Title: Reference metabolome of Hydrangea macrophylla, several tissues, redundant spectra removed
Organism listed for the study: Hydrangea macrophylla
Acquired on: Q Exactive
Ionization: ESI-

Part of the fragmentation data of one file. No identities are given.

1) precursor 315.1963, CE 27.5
S above 30% of base peak | 257.1545 315.1960
M 5-30% | 299.1648
W below 5% | 59.0125 157.1232 241.1234 258.1567 274.1216 297.1852

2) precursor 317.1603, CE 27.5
S above 30% of base peak | 199.1332 207.1019 225.1126 243.1233 317.1603
M 5-30% | 71.0125 99.0075 125.0959 163.1115 181.1226

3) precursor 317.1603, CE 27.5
S above 30% of base peak | 181.1225 199.1332 207.1019 225.1126 243.1233 317.1604
M 5-30% | 99.0075 125.0960 163.1119 273.1245

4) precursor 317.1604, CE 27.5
S above 30% of base peak | 199.1332 207.1019 225.1127 243.1233 317.1604
M 5-30% | 59.0124 99.0075 125.0961 163.1119 181.1227

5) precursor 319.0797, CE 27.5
S above 30% of base peak | 59.0125 69.0332 71.0124 89.0232 101.0231 283.1027 319.0789
M 5-30% | 113.0053 113.0593 133.0499

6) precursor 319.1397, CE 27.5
S above 30% of base peak | 59.0125 71.0125 85.0281 89.0231 101.0232 113.0233 119.0339 319.1398
M 5-30% | 73.0282 118.0652

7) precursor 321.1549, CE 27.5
S above 30% of base peak | 59.0125
M 5-30% | 71.0125 89.0231 101.0232 136.0759 321.1574
W below 5% | 138.0550

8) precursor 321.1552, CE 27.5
S above 30% of base peak | 59.0125 159.1018 321.1553
M 5-30% | 71.0125 85.0283 89.0232 101.0232 113.0233 113.0961 119.0340

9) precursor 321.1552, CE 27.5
S above 30% of base peak | 59.0125 71.0125 89.0231 101.0232 321.1554
M 5-30% | 69.9279 85.0283 113.0233 119.0339 141.0911

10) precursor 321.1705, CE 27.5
S above 30% of base peak | 95.0490 125.0960 151.0755 265.1442 321.1704
M 5-30% | 107.0490 109.0647 171.1021 185.1176 303.1601

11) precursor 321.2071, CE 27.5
S above 30% of base peak | 71.0489 321.2072
M 5-30% | 59.0125 151.1116 233.1543 249.1490 265.1809 289.1808 303.1602 306.1841

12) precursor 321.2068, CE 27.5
S above 30% of base peak | 245.1904 289.1807 321.2065
M 5-30% | 59.0125 165.1273 191.1069 290.1841
W below 5% | 191.1432 237.1128 261.1860

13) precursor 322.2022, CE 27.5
S above 30% of base peak | 130.0863
M 5-30% | 128.1070 322.2022

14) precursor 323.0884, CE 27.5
S above 30% of base peak | 175.0504 203.0455 323.0881
M 5-30% | 59.0125 118.0287 161.0347
W below 5% | 204.0494

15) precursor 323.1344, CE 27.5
S above 30% of base peak | 59.0125
M 5-30% | 161.0448
W below 5% | 71.0124

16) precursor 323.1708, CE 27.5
S above 30% of base peak | 59.0125

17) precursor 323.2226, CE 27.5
S above 30% of base peak | 291.1964 323.2224
M 5-30% | 59.0125 107.0853 139.1119 167.1070 199.1335 292.1998 308.1985
W below 5% | 247.2055

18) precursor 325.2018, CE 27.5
S above 30% of base peak | 125.0961 141.0911 201.1125
M 5-30% | 97.0646 123.0805 171.1020 187.0970 263.2009 307.1911 325.2018

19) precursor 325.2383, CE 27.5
S above 30% of base peak | 183.0113 325.2381
M 5-30% | 167.1066 171.1018 197.0269 293.2122
W below 5% | 59.0125 125.0962 139.1119 307.1914

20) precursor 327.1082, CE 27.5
S above 30% of base peak | 59.0125 147.0441 327.1086
M 5-30% | 71.0125 89.0231 101.0232 113.0232 119.0339 119.0489 165.0550

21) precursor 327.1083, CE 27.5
S above 30% of base peak | 59.0125 147.0441 327.1084
M 5-30% | 71.0125 89.0232 101.0232 113.0232 119.0339 165.0547
W below 5% | 85.0282

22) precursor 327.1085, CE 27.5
S above 30% of base peak | 165.0548
M 5-30% | 59.0125 93.0336 121.0647 150.0314
W below 5% | 71.0126

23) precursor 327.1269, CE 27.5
S above 30% of base peak | 221.0999 239.1106
M 5-30% | 113.0419 120.9955 137.0420 155.0527 240.1139 309.1161 327.1257
W below 5% | 222.1039

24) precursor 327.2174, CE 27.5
S above 30% of base peak | 327.2173
M 5-30% | 85.0282 125.0962 171.1017 201.1123 211.1333 291.1957 309.2040 312.1358
W below 5% | 229.1447

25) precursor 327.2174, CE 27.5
S above 30% of base peak | 201.1124 327.2175
M 5-30% | 57.0333 113.0961 125.0963 127.1118 155.1069 171.1017 213.1125 309.2062

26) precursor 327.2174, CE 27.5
S above 30% of base peak | 327.2173
M 5-30% | 85.0282 171.1017 201.1125 211.1331
W below 5% | 57.0332 97.0646 137.0962 183.1380 229.1444

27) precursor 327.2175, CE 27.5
S above 30% of base peak | 327.2176
M 5-30% | 85.0282 97.0646 171.1017 183.1384 211.1334 229.1441
W below 5% | 57.0332 221.1173 291.1968

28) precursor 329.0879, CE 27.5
S above 30% of base peak | 122.0362
M 5-30% | 71.0125 123.0446 161.0446 165.0546
W below 5% | 113.0230

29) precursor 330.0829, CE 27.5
S above 30% of base peak | 59.0125 71.0125 89.0232 101.0232 168.0292 330.0826
M 5-30% | 113.0233 119.0338 152.0344 210.0403

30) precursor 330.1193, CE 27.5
S above 30% of base peak | 122.0601 150.0550 312.1089 330.1197
M 5-30% | 59.0125 87.0076 136.0759 151.0389 152.0705 176.0705
